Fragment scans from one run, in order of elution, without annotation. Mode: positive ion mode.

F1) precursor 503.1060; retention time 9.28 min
50.0229:4 73.0462:44 74.0457:5 91.0566:47 95.9694:4 98.0836:4 107.9659:30 108.0891:4 115.0963:5 149.0440:41 150.0441:16 167.0545:86 168.0550:34 230.1936:4 239.0936:17 240.0941:11 281.0490:12 282.0514:12 299.0606:84 300.0613:100 344.9741:20 345.9756:37 359.0249:8 360.0284:14 415.0388:6 416.0350:22

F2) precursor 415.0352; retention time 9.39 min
61.0100:3 73.0460:70 80.9470:5 81.0696:1 91.0564:91 92.9499:2 105.0722:1 107.9656:6 167.0542:2 179.0375:2 257.3052:2 295.1948:2 313.2036:14 326.9652:7 331.2136:8 344.9265:3 344.9746:100 345.0246:2 362.9824:2 415.0348:23

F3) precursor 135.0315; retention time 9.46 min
56.9643:52 58.9422:1 70.9797:18 79.0535:3 84.9590:100 88.9899:11 91.0535:1 93.0691:1 95.0484:2 102.9694:13 107.0001:10 107.0483:1 120.9799:2 121.0156:2 125.0105:1

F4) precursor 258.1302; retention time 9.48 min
70.0655:2 70.0700:1 84.9589:6 104.1063:4 111.8564:2 158.9257:2 167.0719:6 182.0954:10 197.1137:20 199.1117:1 258.1302:100

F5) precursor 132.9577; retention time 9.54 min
56.9418:9 58.9973:3 68.9816:48 70.9972:2 72.9365:5 73.0129:2 77.0077:2 79.0534:1 86.0957:2 86.9920:79 87.0992:1 90.9469:3 91.0233:6 91.0535:3 95.0483:1 101.0076:4 104.9070:9 104.9626:1 105.0025:100 105.0690:6 109.0338:2 119.0181:18 123.0130:16

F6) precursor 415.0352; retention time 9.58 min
61.0099:2 62.9892:2 73.0460:70 80.9469:5 91.0564:87 105.0726:2 107.9660:6 295.1931:4 313.2030:17 326.9659:6 331.2140:10 344.9746:100 399.0043:2 406.0916:2 415.0348:20

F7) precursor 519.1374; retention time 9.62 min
58.9202:1 73.0460:18 91.0564:23 107.9657:4 149.0436:21 167.0541:41 185.8061:1 221.0835:2 223.0631:4 225.0418:5 239.0938:8 280.2631:2 281.0500:10 283.0287:6 299.0601:100 344.9752:24 359.0269:9 415.0349:9

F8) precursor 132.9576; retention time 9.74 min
56.9417:8 58.9973:2 68.9815:48 70.9972:2 72.9365:4 73.0129:2 77.0077:2 79.0535:2 86.0957:3 86.9920:79 89.0076:1 90.9470:3 91.0232:5 91.0534:3 95.0484:1 101.0076:4 104.9070:9 104.9624:2 105.0024:100 105.0690:6 109.0336:2 119.0180:18 123.0129:15

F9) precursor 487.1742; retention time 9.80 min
97.2207:4 107.9659:19 178.2903:8 429.1689:68 487.1738:100

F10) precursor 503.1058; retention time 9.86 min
73.0464:27 91.0568:33 107.9661:8 149.0441:33 167.0546:70 195.1297:1 221.0832:3 225.0412:3 239.0936:16 254.9946:1 264.2669:2 280.2605:2 281.0505:12 283.0286:6 295.7214:2 299.0601:100 326.9662:3 341.0173:2 344.9745:31 349.1311:3 359.0267:12 415.0341:15

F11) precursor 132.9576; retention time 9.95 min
56.9417:8 58.9973:3 68.9815:48 70.9972:2 72.9365:5 73.0128:2 77.0076:3 79.0535:2 86.0956:3 86.9919:78 90.9469:3 91.0232:5 91.0534:3 95.0483:1 101.0075:4 104.9069:8 104.9625:1 105.0024:100 105.0690:7 109.0337:2 119.0180:19 123.0129:15

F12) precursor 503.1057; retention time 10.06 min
61.0100:1 73.0463:26 89.0593:2 91.0568:28 107.9662:6 133.0850:2 149.0440:36 167.0545:69 176.9238:1 221.0826:2 239.0934:15 264.2665:2 281.0505:11 283.0287:7 299.0599:100 326.9632:3 344.9742:32 359.0268:12 415.0339:13

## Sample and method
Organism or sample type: Homo sapiens
Acquired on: Orbitrap Fusion Lumos
Material: plasma (NIST RM 8231 suite)
Method: C18 HSS T3, positive mode
Extract: cold ethanol protein precipitation
Group: suite 2 material B
Data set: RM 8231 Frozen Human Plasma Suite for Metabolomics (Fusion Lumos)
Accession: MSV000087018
